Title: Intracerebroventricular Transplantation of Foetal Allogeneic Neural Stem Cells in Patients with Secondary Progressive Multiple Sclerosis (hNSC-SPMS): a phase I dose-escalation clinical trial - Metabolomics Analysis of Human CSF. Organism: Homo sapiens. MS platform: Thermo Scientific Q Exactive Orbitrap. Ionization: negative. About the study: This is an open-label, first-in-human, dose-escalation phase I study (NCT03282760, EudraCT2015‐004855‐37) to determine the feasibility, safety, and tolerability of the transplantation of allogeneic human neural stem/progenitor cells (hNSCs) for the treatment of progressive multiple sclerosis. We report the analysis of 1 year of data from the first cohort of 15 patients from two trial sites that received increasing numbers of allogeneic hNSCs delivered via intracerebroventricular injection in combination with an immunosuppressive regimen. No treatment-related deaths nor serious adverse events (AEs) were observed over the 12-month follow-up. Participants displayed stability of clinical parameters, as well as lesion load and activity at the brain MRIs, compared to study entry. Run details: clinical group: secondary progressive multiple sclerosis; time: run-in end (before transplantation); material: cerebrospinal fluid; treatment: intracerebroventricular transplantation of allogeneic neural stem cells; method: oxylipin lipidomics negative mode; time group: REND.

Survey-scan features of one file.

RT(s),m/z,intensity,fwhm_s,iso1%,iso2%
318,313.657,2.9e5,3,-,-
318,391.019,1.9e5,3,-,-
318,150.988,1.8e5,3,-,-
318,449.312,1.4e5,3,-,-
318,509.064,2.7e5,3,52,-
318,312.503,1.5e5,3,-,-
318,511.234,8.1e4,16,-,-
319,239.443,2.9e5,1,-,-
319,495.049,1.5e5,2,-,-
319,531.046,1.1e5,2,-,-
319,297.244,8.6e4,3,-,-
319,180.972,7.0e4,2,-,-
319,437.079,6.9e4,3,-,-
319,554.110,6.1e4,2,-,-
319,731.067,5.8e4,3,-,-
319,411.158,5.1e4,2,-,-
320,433.011,1.3e5,2,-,-
320,575.071,1.2e5,2,-,-
320,436.083,9.1e4,5,-,-
320,323.221,5.0e4,3,-,-
320,585.100,4.3e4,2,-,-
320,491.090,3.8e4,2,-,-
320,131.034,2.9e4,2,-,-
320,567.089,3.1e5,4,-,-
320,568.089,1.9e5,4,53,-
320,377.003,1.1e5,2,-,-
320,150.066,7.8e4,2,-,-
320,657.159,7.5e4,7,-,-
320,120.055,7.3e4,9,-,-
320,451.023,7.2e4,1,-,-
320,651.086,6.5e4,2,-,-
320,137.071,5.8e4,15,-,-
320,435.008,4.9e4,1,-,-
320,594.123,4.6e4,2,-,-
320,496.049,4.6e4,2,-,-
320,425.053,4.3e4,2,-,-
320,539.093,3.7e4,2,-,-
320,114.933,2.5e4,5,-,-
320,595.101,1.1e5,2,-,-
320,434.011,6.4e4,1,-,-
320,511.117,3.7e4,2,-,-
320,433.103,3.6e4,7,-,-
320,166.086,3.6e4,5,-,-
320,148.051,2.6e4,2,-,-
321,300.025,3.3e5,3,-,-
321,301.023,2.6e5,3,-,-
321,607.470,1.1e5,2,-,-
321,115.039,6.8e4,16,-,-
321,162.893,5.3e4,14,-,-
321,494.070,4.7e4,2,-,-
321,145.086,4.3e4,3,-,-
321,154.086,4.2e4,16,-,-
321,149.071,4.0e4,17,-,-
321,216.124,3.3e4,16,-,-
321,164.895,3.0e4,2,-,-
321,104.953,2.3e4,4,-,-
321,151.087,2.2e4,6,-,-
321,238.678,7.5e4,2,-,-
321,317.106,5.5e4,5,-,-
321,165.261,4.9e4,2,-,-
321,599.321,3.5e4,3,-,-
321,240.447,3.2e4,1,-,-
321,168.102,2.7e4,3,-,-
322,431.033,1.9e5,7,-,-
322,432.032,9.5e4,4,-,-
322,103.039,7.8e4,15,-,-
322,557.059,6.1e4,2,52,-
322,729.179,5.2e4,16,-,-
322,433.029,3.9e4,4,-,-
322,146.922,3.3e4,13,-,-
322,215.053,2.8e4,3,-,-
322,171.019,2.5e4,15,-,-
322,248.960,6.3e4,14,-,-
322,600.115,3.6e4,3,-,-
322,601.112,2.9e4,2,-,-
322,125.034,2.6e4,17,-,-
322,153.066,2.4e4,16,-,-
323,123.055,5.4e4,17,-,-
323,108.044,2.9e4,15,-,-
323,125.071,2.7e4,15,-,-
323,259.119,2.6e4,3,-,-
323,589.087,1.3e5,3,48,64
323,660.028,3.6e4,5,-,-
323,644.142,2.9e4,2,-,-
323,153.102,2.4e4,13,-,-
323,616.105,2.3e4,2,-,-
323,509.064,2.3e5,2,45,24
323,391.019,1.2e5,2,32,19
323,531.047,1.1e5,3,43,24
323,433.066,5.8e4,3,31,-
323,318.980,3.5e4,2,-,-
324,713.053,1.4e5,3,52,42
324,553.110,8.5e4,2,47,36
324,453.163,4.2e4,3,29,-
324,467.053,4.2e4,3,-,-
324,535.099,4.2e4,3,53,-
324,437.025,3.4e4,2,-,-
324,593.082,2.5e4,2,-,-
324,418.958,2.4e5,2,30,22
324,689.093,1.4e5,2,61,37
324,759.044,9.3e4,3,-,-
324,760.045,7.3e4,3,62,32
324,662.056,6.7e4,2,53,40
324,527.020,5.9e4,2,44,-
324,735.035,5.3e4,3,64,47
324,576.997,4.7e4,2,-,-
324,121.028,3.9e4,17,-,-
324,703.025,3.7e4,2,66,71
324,657.020,3.6e4,2,48,-
324,490.997,3.5e4,3,45,-
324,689.030,3.2e4,2,-,-
324,683.093,3.2e4,3,-,-
324,675.078,2.6e4,2,-,-
324,165.066,2.5e4,14,-,-
324,703.108,2.5e4,2,57,-
324,655.069,2.4e4,7,-,-
324,489.278,5.6e4,3,29,-
324,597.080,2.7e4,4,-,-
324,659.082,2.5e4,5,-,-
324,537.078,2.2e4,3,-,-
325,499.090,8.4e4,13,-,-
325,433.011,1.5e5,3,32,30
325,271.228,1.5e5,3,17,-
325,649.089,1.3e5,3,50,82
325,439.283,8.5e4,2,24,23
325,591.050,4.6e4,3,50,31
326,451.023,9.6e4,4,36,-
326,527.056,4.6e4,3,-,-
326,569.067,3.1e4,5,-,-
327,595.102,2.2e5,3,59,38
327,493.070,1.0e5,5,39,22
327,505.051,6.0e4,3,37,-
327,573.090,4.5e4,2,43,58
327,659.402,3.9e4,3,32,-
327,773.096,3.4e4,3,61,-
327,537.114,4.0e4,4,53,33
327,369.301,2.9e4,2,-,-
327,457.318,3.6e4,3,-,-
327,249.978,2.3e4,9,-,-
328,227.201,1.3e5,2,16,-
328,295.189,5.3e4,2,-,-
328,654.459,2.4e4,5,-,-
328,307.047,4.0e4,3,-,-
328,755.133,3.6e4,3,41,53
328,490.971,2.3e4,1,-,-
328,707.077,3.3e5,3,61,76
328,581.049,2.8e5,3,56,36
328,490.997,1.5e5,3,41,29
328,739.088,1.2e5,3,57,44
328,649.035,7.1e4,2,61,41
328,734.096,6.0e4,3,72,55
328,761.132,4.7e4,3,69,52
328,641.107,3.5e4,4,58,35
328,785.093,2.5e4,2,-,-
329,717.106,1.0e5,3,68,47
329,159.009,4.0e4,3,-,-
329,721.129,1.8e5,3,73,76
329,233.028,4.1e4,3,-,-
329,597.080,4.0e4,3,53,-
329,685.418,3.1e4,3,-,-
329,748.147,2.2e4,3,-,-
330,568.362,1.2e5,3,27,-
330,433.332,2.8e4,3,-,-
330,395.220,5.8e4,2,-,-
330,222.683,2.5e4,6,-,-
330,238.677,2.3e4,8,-,-
331,112.984,2.9e5,9,-,-
331,659.027,9.0e4,3,60,41
331,731.067,7.3e4,4,68,54
331,585.510,5.5e4,2,39,-
331,374.063,5.4e4,6,-,-
331,691.428,5.0e4,4,37,-
331,351.252,4.2e4,3,-,-
331,643.086,3.2e4,2,57,-
331,160.892,3.1e4,16,-,-
331,283.264,1.7e5,3,-,-
331,323.221,7.2e4,3,21,-
331,299.259,5.3e4,3,-,-
331,613.542,3.2e4,2,-,-
331,238.671,2.4e4,8,-,-
331,475.160,2.3e4,2,-,-
332,655.069,4.7e4,3,57,-
332,717.444,3.7e4,4,43,-
332,352.286,2.5e4,2,-,-
332,297.244,6.8e4,5,-,-
332,583.027,2.3e4,2,-,-
332,613.076,2.8e5,2,55,38
332,649.054,6.5e4,2,57,79
332,659.082,4.2e4,2,58,37
333,301.023,2.8e5,7,-,-
333,497.093,1.5e5,13,-,-
333,302.023,3.4e4,7,-,-
333,433.030,3.2e4,8,-,-
333,343.053,2.7e4,6,-,-
333,557.060,1.6e5,3,44,63
333,724.128,4.1e4,3,-,-
333,653.089,3.5e4,2,-,-
333,757.132,2.4e4,2,-,-
334,739.088,1.6e5,2,69,45
334,785.093,9.5e4,2,60,47
334,649.035,6.7e4,2,48,-
334,755.133,5.9e4,2,-,-
334,641.108,4.0e4,3,58,39
334,627.056,3.4e4,3,-,-
334,740.122,2.7e4,1,-,-
334,561.055,2.7e4,2,-,-
334,589.070,2.4e4,1,-,-
334,770.133,2.2e4,2,67,-
334,761.133,3.3e5,3,67,44
334,490.996,2.5e5,3,42,27
334,734.096,1.5e5,3,56,37
334,457.317,6.6e4,3,22,-
334,611.115,6.3e4,3,48,31
334,759.115,5.5e4,3,55,-
334,775.147,5.2e4,3,62,45
334,525.077,3.2e4,2,-,-
334,163.061,3.0e4,3,-,-
334,775.184,3.0e4,3,65,67
334,134.893,2.3e4,4,-,-
335,657.047,6.7e4,3,56,35
335,480.310,2.8e4,3,-,-
335,127.037,2.4e4,1,-,-
335,473.306,2.4e4,2,-,-
335,242.176,3.7e4,2,-,-
335,474.192,3.8e4,2,-,-
335,116.920,3.4e4,3,-,-
336,493.069,2.4e5,3,37,26
336,537.114,1.8e5,2,44,-
336,407.265,7.3e4,2,-,-
336,523.061,4.8e4,2,-,-
336,627.146,4.6e4,2,58,-
336,421.030,4.4e4,2,-,-
336,199.133,3.6e4,17,-,-
336,515.052,3.3e4,2,-,-
336,511.008,2.6e4,3,-,-
336,473.282,1.8e5,5,-,-
336,375.024,1.6e5,4,28,-
336,139.006,1.2e5,5,-,-
336,269.212,1.0e5,9,-,-
336,509.010,9.8e4,2,-,-
336,667.534,7.1e4,2,-,-
336,157.086,5.3e4,17,-,-
336,383.102,4.2e4,1,-,-
336,504.151,2.9e4,2,-,-
336,112.984,3.2e5,7,-,-
336,725.087,8.7e4,1,-,-
337,253.217,2.6e5,2,-,-
337,303.233,2.2e5,2,-,-
337,340.203,8.9e4,2,-,-
337,312.172,8.0e4,6,-,-
337,302.985,6.0e4,3,-,-
337,639.127,2.6e5,2,41,-
337,549.130,2.5e5,4,57,-
337,431.123,2.4e5,3,-,-
337,537.133,1.9e5,4,49,-
337,643.086,1.6e5,3,-,-
337,567.161,1.4e5,3,-,-
337,560.148,1.4e5,3,-,-
337,375.060,1.3e5,2,-,-
337,323.221,8.9e4,4,-,-
337,351.252,8.4e4,3,-,-
337,171.102,6.5e4,20,-,-
337,156.980,6.0e4,5,-,-
337,101.932,5.3e4,3,-,-
338,565.164,3.2e5,4,-,-
338,115.405,2.9e5,2,-,-
338,120.825,2.7e5,2,-,-
338,461.391,2.6e5,3,-,-
338,281.016,2.5e5,2,-,-
338,339.002,2.4e5,3,-,-
338,208.976,2.2e5,2,-,-
338,393.070,2.2e5,2,-,-
338,566.164,2.1e5,2,-,-
338,460.847,1.9e5,2,-,-
338,355.034,1.7e5,1,-,-
338,653.088,1.5e5,3,-,-
338,448.083,1.5e5,1,-,-
338,462.396,1.4e5,2,-,-
338,283.995,1.3e5,2,-,-
338,120.942,1.3e5,3,-,-
338,301.005,1.2e5,2,-,-
338,338.990,1.2e5,1,-,-
338,120.959,1.1e5,2,-,-
338,241.217,7.9e4,4,-,-
338,103.039,7.9e4,3,-,-
338,377.003,7.9e4,3,-,-
338,226.987,7.6e4,2,-,-
338,121.057,6.9e4,4,-,-
338,115.654,6.7e4,2,-,-
338,363.043,5.8e4,2,-,-
338,126.906,4.9e4,4,-,-
338,505.923,3.3e5,3,-,-
338,265.148,7.5e4,5,-,-
338,509.317,2.4e5,3,-,-
338,529.104,1.9e5,4,55,-
339,530.136,9.0e4,2,-,-
339,579.180,8.3e4,4,-,-
339,117.054,8.6e4,5,-,-
339,419.051,6.1e4,4,-,-
339,449.044,1.8e5,4,-,-
339,613.130,1.8e5,2,-,-
339,491.091,1.3e5,3,-,-
339,525.078,1.2e5,2,-,-
339,537.078,8.3e4,3,-,-
339,612.134,3.0e5,2,-,-
339,495.048,8.5e4,2,-,-
339,195.014,8.0e4,4,-,-
340,367.264,7.9e4,2,-,-
340,725.086,3.0e5,2,66,79
340,734.095,8.6e4,2,-,-
340,101.932,3.5e4,3,-,-
341,313.658,2.3e5,1,-,-
341,707.076,2.2e5,2,65,83
341,100.932,1.9e5,7,-,-
341,509.010,1.9e5,3,38,-
341,581.050,1.5e5,2,-,-
341,490.997,1.4e5,2,-,-
341,717.106,1.2e5,2,56,-
341,583.027,9.8e4,2,56,-
341,583.049,7.8e4,2,-,-
341,379.269,4.9e4,5,-,-
341,300.043,3.1e5,2,-,-
341,285.065,2.3e5,2,-,-
341,165.261,2.3e5,1,-,-
341,164.818,1.9e5,2,-,-
341,211.046,1.5e5,2,-,-
341,301.041,9.6e4,2,-,-
341,582.049,9.5e4,2,-,-
341,210.066,9.0e4,3,-,-
341,207.087,8.5e4,2,-,-
341,169.034,8.1e4,2,-,-
341,150.988,8.0e4,1,-,-
341,243.053,7.4e4,2,-,-
341,239.445,7.0e4,2,-,-
341,283.086,7.0e4,3,-,-
341,223.376,6.7e4,2,-,-
341,422.191,6.3e4,4,-,-
341,656.912,5.4e4,2,-,-
341,748.117,5.1e4,2,-,-
341,118.961,3.9e4,1,-,-
341,433.103,3.4e5,2,41,-
341,359.084,3.4e5,2,-,-
341,699.186,3.3e5,3,54,44
341,136.047,2.3e5,2,-,-
341,167.019,2.1e5,2,-,-
341,672.148,1.7e5,2,51,52
341,499.365,1.2e5,2,-,-
341,115.919,1.0e5,2,-,-
341,241.039,9.9e4,2,-,-
341,133.068,8.0e4,2,-,-
341,238.675,6.3e4,3,-,-
341,747.118,6.0e4,2,-,-
341,340.203,5.0e4,4,-,-
341,698.170,4.7e4,3,-,-
341,432.032,3.9e4,5,-,-
341,162.893,3.0e4,4,-,-
342,641.107,7.5e4,2,-,-
342,713.202,6.5e4,2,-,-
342,449.060,4.9e4,2,-,-
342,523.062,3.5e4,2,-,-
342,745.118,1.2e5,2,60,-
342,312.506,4.0e4,2,-,-
343,127.050,1.7e5,2,-,-
343,521.137,2.0e5,2,40,30
343,785.055,1.7e5,2,67,67
343,191.019,3.9e4,3,-,-
343,433.029,3.0e4,3,-,-
343,741.101,2.3e4,1,-,-
343,199.108,2.3e4,3,-,-
344,613.076,1.1e5,2,53,49
344,145.051,4.3e4,2,-,-
344,795.148,1.9e5,2,62,82
344,659.027,1.9e5,3,64,52
344,641.015,4.3e4,6,62,-
345,669.121,1.1e5,2,-,-
345,115.919,9.4e4,4,-,-
345,734.065,8.7e4,5,-,-
345,598.080,5.5e4,3,-,-
346,589.070,1.2e5,2,59,26
346,477.344,4.0e4,3,-,-
346,350.970,3.3e4,2,-,-
346,232.924,2.7e4,2,-,-
346,701.166,3.2e5,3,58,31
346,696.147,1.9e5,3,46,44
346,423.009,1.5e5,2,33,22
346,304.964,1.3e5,2,-,-
346,347.011,1.2e5,2,-,-
346,465.057,1.2e5,2,26,-
346,695.166,1.1e5,2,-,-
346,522.322,8.8e4,2,26,-
346,681.151,6.7e4,3,65,-
346,710.166,6.3e4,2,68,-
346,389.059,4.9e4,2,-,-
346,599.079,4.8e4,2,-,-
346,274.972,4.7e4,2,-,-
346,419.051,3.4e5,2,29,17
346,539.093,1.3e5,2,32,-
346,538.096,1.1e5,3,-,-
346,571.112,1.0e5,2,48,54
346,771.116,9.9e4,2,74,71
